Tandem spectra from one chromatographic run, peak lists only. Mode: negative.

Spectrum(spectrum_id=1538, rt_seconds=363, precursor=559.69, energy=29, ms2=[(427.44, 999), (428.51, 327)])

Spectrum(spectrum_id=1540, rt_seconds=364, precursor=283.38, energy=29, ms2=[(265.24, 999), (283.35, 550), (239.32, 230), (266.33, 200), (238.41, 180), (222.27, 102), (240.17, 91), (254.01, 70), (246.98, 65), (221.57, 56)])

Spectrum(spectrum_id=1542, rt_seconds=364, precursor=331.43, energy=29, ms2=[(313.40, 999), (331.30, 268), (314.36, 218)])

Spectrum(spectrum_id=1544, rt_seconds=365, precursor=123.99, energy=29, ms2=[(123.73, 999), (61.63, 327), (90.77, 281), (79.60, 258), (104.84, 75), (59.70, 55), (80.89, 23), (108.91, 21), (68.90, 16)])

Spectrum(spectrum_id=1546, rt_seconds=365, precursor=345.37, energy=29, ms2=[(313.30, 999), (331.32, 291), (314.29, 227), (332.34, 82)])

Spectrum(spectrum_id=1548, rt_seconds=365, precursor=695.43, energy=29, ms2=[(415.27, 999), (279.27, 750), (433.31, 414)])

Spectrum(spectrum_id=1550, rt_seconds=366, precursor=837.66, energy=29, ms2=[(559.26, 999), (560.33, 246)])

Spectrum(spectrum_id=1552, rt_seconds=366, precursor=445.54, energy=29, ms2=[(313.22, 999), (415.34, 395), (314.29, 223), (331.27, 201), (427.47, 145), (416.39, 128), (190.98, 126), (176.92, 55), (428.59, 50), (295.31, 50)])

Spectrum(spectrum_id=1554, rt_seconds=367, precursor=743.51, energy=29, ms2=[(507.36, 999), (508.35, 134), (279.27, 72)])

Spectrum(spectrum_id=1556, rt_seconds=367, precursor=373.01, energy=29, ms2=[(341.24, 999), (359.37, 370), (342.24, 147), (331.38, 79), (355.31, 76), (360.36, 59), (354.33, 49), (353.30, 42), (255.09, 40)])

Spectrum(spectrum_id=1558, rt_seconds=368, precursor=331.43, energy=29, ms2=[(313.37, 999), (331.27, 258), (314.35, 220)])

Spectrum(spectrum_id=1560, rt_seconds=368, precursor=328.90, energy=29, ms2=[(311.32, 999), (312.31, 133), (310.35, 86), (285.17, 75), (229.18, 46)])

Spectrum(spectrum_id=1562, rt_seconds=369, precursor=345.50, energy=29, ms2=[(313.35, 999), (331.30, 287), (314.35, 212), (332.32, 72)])

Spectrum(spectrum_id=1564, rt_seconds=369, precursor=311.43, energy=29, ms2=[(293.22, 999), (311.21, 778), (294.28, 212), (292.28, 146), (280.40, 117), (182.91, 75), (211.12, 75), (266.95, 53), (281.30, 52), (171.03, 42)])

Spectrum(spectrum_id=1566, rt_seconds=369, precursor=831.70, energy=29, ms2=[(699.80, 999), (741.82, 953), (575.30, 811), (537.41, 621), (700.77, 332), (742.81, 316), (733.62, 192), (576.43, 176), (761.64, 166), (762.56, 165)])

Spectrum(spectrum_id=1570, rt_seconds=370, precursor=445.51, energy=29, ms2=[(313.35, 999), (415.35, 378), (314.34, 212), (331.32, 189), (427.47, 149), (416.38, 147), (190.99, 123), (176.93, 82), (428.44, 55), (295.25, 54)])

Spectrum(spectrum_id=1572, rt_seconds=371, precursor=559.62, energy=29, ms2=[(427.48, 999), (428.43, 304)])

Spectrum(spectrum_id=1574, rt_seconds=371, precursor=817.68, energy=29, ms2=[(537.42, 999), (561.31, 529), (538.41, 230), (562.39, 121)])

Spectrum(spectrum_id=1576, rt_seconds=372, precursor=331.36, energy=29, ms2=[(313.29, 999), (331.30, 261), (314.33, 221)])

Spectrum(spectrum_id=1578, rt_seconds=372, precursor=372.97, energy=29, ms2=[(341.30, 999), (359.33, 274), (355.32, 101), (342.38, 93), (360.21, 49), (356.17, 41)])

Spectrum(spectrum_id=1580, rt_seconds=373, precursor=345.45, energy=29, ms2=[(313.33, 999), (331.30, 283), (314.33, 238), (332.37, 80)])

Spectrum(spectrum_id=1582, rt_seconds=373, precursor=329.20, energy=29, ms2=[(311.30, 999), (255.30, 415), (312.25, 286), (310.16, 129), (329.19, 99), (229.13, 47), (299.48, 46)])

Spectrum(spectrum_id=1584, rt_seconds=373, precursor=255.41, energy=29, ms2=[(255.22, 999), (237.22, 107), (238.15, 57), (113.91, 6)])

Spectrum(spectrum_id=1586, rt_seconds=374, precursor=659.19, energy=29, ms2=[(255.26, 999), (627.70, 103)])

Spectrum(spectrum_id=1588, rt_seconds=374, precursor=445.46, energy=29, ms2=[(313.29, 999), (415.32, 388), (314.23, 206), (331.29, 183), (427.49, 137), (416.42, 122), (191.04, 121), (295.27, 55), (428.54, 49), (332.20, 42)])

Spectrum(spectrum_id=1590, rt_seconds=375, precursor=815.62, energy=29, ms2=[(537.34, 999), (559.30, 691), (538.30, 241), (560.38, 195)])

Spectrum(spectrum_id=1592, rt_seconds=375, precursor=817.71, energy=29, ms2=[(537.34, 999), (561.35, 668), (538.32, 414), (560.54, 233), (562.41, 197), (559.31, 141), (539.42, 79)])

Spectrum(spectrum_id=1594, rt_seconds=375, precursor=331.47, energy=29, ms2=[(313.37, 999), (331.37, 275), (314.33, 238)])

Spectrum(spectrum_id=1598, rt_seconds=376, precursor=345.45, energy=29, ms2=[(313.17, 999), (331.33, 279), (314.23, 249), (332.34, 79)])

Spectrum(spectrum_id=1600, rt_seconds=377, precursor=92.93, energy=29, ms2=[(92.75, 999), (72.92, 2), (74.02, 1), (61.90, 1)])

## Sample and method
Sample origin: Nicotiana tabacum
Material: leaf
Method: LC-MS negative ion mode, Thermo LTQ
Strain: White Burley
Dataset: M-CMV infected Nicotiana tabacum
Accession: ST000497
